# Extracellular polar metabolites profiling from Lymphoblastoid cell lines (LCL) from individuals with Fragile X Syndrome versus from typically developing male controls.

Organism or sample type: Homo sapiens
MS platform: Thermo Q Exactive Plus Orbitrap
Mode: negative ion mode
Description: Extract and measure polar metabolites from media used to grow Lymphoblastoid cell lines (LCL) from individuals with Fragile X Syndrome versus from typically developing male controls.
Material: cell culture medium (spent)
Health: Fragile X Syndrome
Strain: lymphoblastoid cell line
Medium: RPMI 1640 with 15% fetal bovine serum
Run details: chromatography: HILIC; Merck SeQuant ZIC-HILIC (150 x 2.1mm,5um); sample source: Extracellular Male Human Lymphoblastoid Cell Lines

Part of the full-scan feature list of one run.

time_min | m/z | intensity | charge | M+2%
0.36 | 131.035 | 1.2e6 | - | -
0.38 | 94.979 | 9.8e5 | - | -
0.43 | 80.964 | 5.3e5 | - | -
0.48 | 106.040 | 1.5e7 | - | -
0.48 | 90.008 | 7.1e5 | - | -
0.55 | 146.965 | 9.0e5 | - | -
0.62 | 92.024 | 7.9e5 | - | -
0.62 | 105.045 | 7.5e5 | - | -
0.62 | 90.008 | 6.4e5 | - | -
0.62 | 99.019 | 4.6e5 | - | -
0.75 | 91.029 | 1.9e6 | - | -
0.75 | 105.045 | 9.0e5 | - | -
0.75 | 90.008 | 7.0e5 | - | -
0.87 | 94.979 | 1.0e6 | - | -
1.11 | 106.040 | 1.4e7 | - | -
1.16 | 80.964 | 5.3e5 | - | -
1.33 | 92.024 | 1.2e6 | 1 | -
1.33 | 105.045 | 1.0e6 | - | -
1.33 | 90.008 | 9.2e5 | - | -
1.33 | 99.019 | 6.1e5 | - | -
1.40 | 80.964 | 5.5e5 | - | -
1.45 | 75.007 | 5.9e5 | - | -
1.55 | 91.029 | 1.6e6 | - | -
1.55 | 92.024 | 9.6e5 | - | -
1.55 | 98.023 | 4.9e5 | - | -
1.62 | 146.965 | 8.2e5 | - | -
1.65 | 92.024 | 7.4e5 | - | -
1.74 | 94.979 | 9.5e5 | - | -
1.79 | 106.040 | 8.5e6 | - | -
1.84 | 273.127 | 3.7e6 | 2 | -
1.86 | 259.111 | 5.5e5 | 2 | -
1.89 | 473.283 | 4.6e5 | 1 | 6
1.92 | 325.184 | 2.1e6 | 1 | 4
1.92 | 265.148 | 9.3e5 | 1 | 4
1.92 | 339.200 | 6.1e5 | 1 | 2
1.94 | 311.169 | 1.9e6 | 1 | 4
1.94 | 297.153 | 6.9e5 | 1 | 6
1.94 | 327.233 | 5.5e5 | 1 | 4
1.96 | 283.264 | 7.4e6 | 1 | 2
1.96 | 303.233 | 6.4e5 | 1 | 4
1.97 | 281.249 | 3.3e6 | 1 | 1
1.97 | 279.233 | 5.0e5 | 1 | -
1.99 | 255.233 | 1.3e7 | 1 | 1
1.99 | 253.217 | 9.0e5 | 1 | -
2.01 | 248.080 | 1.3e6 | 2 | -
2.01 | 227.201 | 1.0e6 | 1 | -
2.06 | 199.170 | 1.2e6 | 1 | -
2.06 | 353.049 | 5.1e5 | 1 | 4
2.13 | 106.040 | 1.4e7 | - | -
2.13 | 109.039 | 2.4e6 | - | -
2.13 | 91.029 | 1.9e6 | - | -
2.13 | 92.024 | 1.1e6 | - | -
2.13 | 105.045 | 1.0e6 | 1 | -
2.13 | 171.138 | 9.0e5 | 1 | -
2.14 | 230.997 | 1.1e6 | 1 | 6
2.18 | 157.122 | 3.3e6 | 1 | -
2.20 | 498.290 | 9.0e5 | 1 | 4
2.23 | 192.048 | 2.0e7 | 1 | 4
2.23 | 333.092 | 1.1e7 | 1 | 4
2.23 | 289.102 | 4.4e6 | 1 | 4
2.23 | 667.191 | 1.1e6 | 1 | 12
2.23 | 433.017 | 8.6e5 | 1 | 5
2.23 | 93.033 | 6.7e5 | - | -
2.23 | 584.357 | 5.4e5 | 1 | 8
2.26 | 641.211 | 4.4e5 | 1 | 10
2.27 | 143.107 | 1.9e6 | 1 | -
2.27 | 556.326 | 6.6e5 | 1 | 6
2.30 | 187.006 | 3.4e6 | 1 | 6
2.32 | 307.112 | 1.0e7 | 1 | 5
2.32 | 229.134 | 9.7e5 | 1 | -
2.32 | 370.108 | 4.4e5 | 1 | 6
2.37 | 448.307 | 1.0e6 | 1 | 6
2.39 | 129.091 | 9.5e5 | - | -
2.42 | 109.039 | 2.1e6 | - | -
2.44 | 182.045 | 2.4e6 | 1 | -
2.45 | 285.126 | 5.7e5 | 1 | -
2.47 | 129.055 | 1.2e7 | 1 | -
2.47 | 115.075 | 9.1e5 | - | -
2.47 | 526.166 | 7.9e6 | 1 | 4
2.47 | 262.579 | 2.1e6 | 2 | -
2.47 | 289.120 | 1.1e6 | 1 | -
2.47 | 372.157 | 6.3e5 | 1 | -
2.47 | 245.129 | 5.8e5 | 1 | -
2.47 | 626.091 | 4.4e5 | 1 | -
2.49 | 202.108 | 9.8e5 | 1 | -
2.49 | 452.096 | 4.8e5 | 1 | 8
2.56 | 172.990 | 1.3e6 | 1 | 5
2.56 | 94.979 | 1.0e6 | - | -
2.56 | 90.008 | 8.2e5 | - | -
2.56 | 80.964 | 5.9e5 | - | -
2.59 | 106.040 | 9.3e6 | - | -
2.66 | 106.040 | 1.1e7 | - | -
2.66 | 92.024 | 1.1e6 | - | -
2.69 | 192.066 | 2.7e6 | - | -
2.69 | 146.965 | 6.9e5 | - | -
2.86 | 106.040 | 1.5e7 | - | -
2.86 | 105.045 | 1.1e6 | - | -
2.86 | 90.008 | 1.0e6 | 1 | -
2.86 | 123.055 | 7.8e5 | - | -
2.90 | 121.051 | 1.2e6 | - | -
